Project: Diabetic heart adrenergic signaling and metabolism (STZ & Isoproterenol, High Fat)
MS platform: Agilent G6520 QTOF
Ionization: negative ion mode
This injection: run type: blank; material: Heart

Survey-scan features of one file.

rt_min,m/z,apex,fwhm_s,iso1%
2.37,463.204,1.5e3,14,-
2.37,681.308,1.5e3,5,-
2.37,597.299,1.4e3,24,-
2.37,659.338,1.4e3,13,-
2.37,679.311,1.4e3,5,-
2.37,627.300,1.4e3,5,-
2.38,331.268,7.9e3,6,21
2.38,211.080,5.9e3,8,18
2.38,93.035,5.1e3,8,-
2.38,258.921,4.6e3,10,-
2.38,92.928,1.5e3,5,-
2.38,725.335,1.4e3,5,-
2.40,391.288,9.3e3,5,29
2.40,59.015,5.6e3,11,-
2.40,417.323,3.7e3,6,-
2.40,289.059,3.5e3,7,28
2.40,271.101,2.8e3,8,-
2.40,406.160,2.8e3,7,-
2.40,285.099,2.4e3,5,-
2.40,613.306,1.4e3,17,-
2.42,996.010,9.5e3,12,25
2.42,426.359,4.3e3,9,28
2.42,727.992,1.8e3,17,-
2.42,157.123,1.4e3,52,-
2.57,794.951,1.4e3,11,-
2.58,845.669,1.4e3,47,-
2.60,141.017,1.6e3,51,-
2.62,154.947,2.2e3,148,-
2.68,873.686,2.1e3,94,50
2.71,726.570,2.2e3,95,58
2.75,871.689,2.7e3,78,-
2.83,872.691,1.8e3,66,-
2.83,165.041,1.5e3,21,-
2.85,443.132,1.9e3,54,-
2.90,863.568,1.5e3,34,-
2.93,248.974,1.9e3,59,-
2.95,562.377,2.4e3,7,29
3.01,590.409,1.6e3,7,37
3.03,421.227,7.5e4,9,25
3.08,351.222,2.1e3,9,-
3.10,368.977,3.6e4,9,9
3.10,412.967,5.7e3,9,10
3.10,395.248,1.7e3,10,-
3.11,381.233,2.2e3,12,30
3.11,439.275,1.4e3,6,-
3.13,307.195,2.6e3,9,-
3.13,337.205,2.2e3,10,23
3.15,168.990,2.1e3,10,-
3.15,425.257,1.8e3,10,-
3.16,323.190,3.0e3,8,-
3.16,411.241,1.8e3,9,-
3.18,293.179,6.4e3,9,15
3.18,297.047,3.0e3,27,-
3.18,367.222,2.8e3,8,26
3.21,309.175,3.2e3,8,18
3.21,353.202,2.9e3,10,29
3.21,318.981,2.1e3,8,-
3.21,397.226,1.8e3,11,-
3.25,279.164,4.0e3,10,22
3.30,426.969,3.2e4,10,10
3.30,349.205,4.1e3,9,21
3.31,207.138,7.6e3,11,15
3.33,265.148,1.6e4,9,14
3.35,339.199,2.5e3,10,23
3.36,268.984,4.2e3,9,-
3.39,325.184,2.6e4,11,19
3.44,183.011,1.8e3,15,-
3.49,311.169,4.4e4,11,21
3.54,116.963,1.5e3,95,-
3.59,297.153,2.1e4,11,20
3.96,251.096,3.6e3,12,-
4.02,248.973,1.7e3,28,-
4.04,339.299,1.7e3,19,-
4.06,443.132,2.4e3,76,-
4.09,465.130,1.4e3,31,-
4.11,311.295,2.6e3,14,25
4.12,165.041,5.8e3,28,-
4.14,795.166,5.8e3,26,62
4.14,794.168,4.8e3,27,-
4.14,249.038,1.7e3,51,-
4.16,637.209,1.5e3,65,-
4.17,207.070,7.0e3,460,-
4.17,223.029,6.9e3,28,-
4.17,239.060,6.5e3,30,-
4.17,149.010,1.8e3,27,-
4.19,247.043,3.4e3,54,-
4.21,793.167,6.1e3,29,-
4.21,797.164,2.3e3,28,56
4.22,249.035,1.4e3,7,-
4.24,224.029,1.7e3,30,-
4.24,240.061,1.6e3,28,-
4.24,313.079,1.6e3,25,35
4.24,636.212,1.5e3,63,-
4.26,281.249,3.4e3,31,-
4.26,176.040,2.4e3,31,-
4.27,269.249,1.5e4,15,22
4.27,367.246,2.7e3,48,-
4.27,285.099,1.8e3,133,-
4.29,283.265,2.8e5,15,20
4.31,118.077,4.9e3,47,-
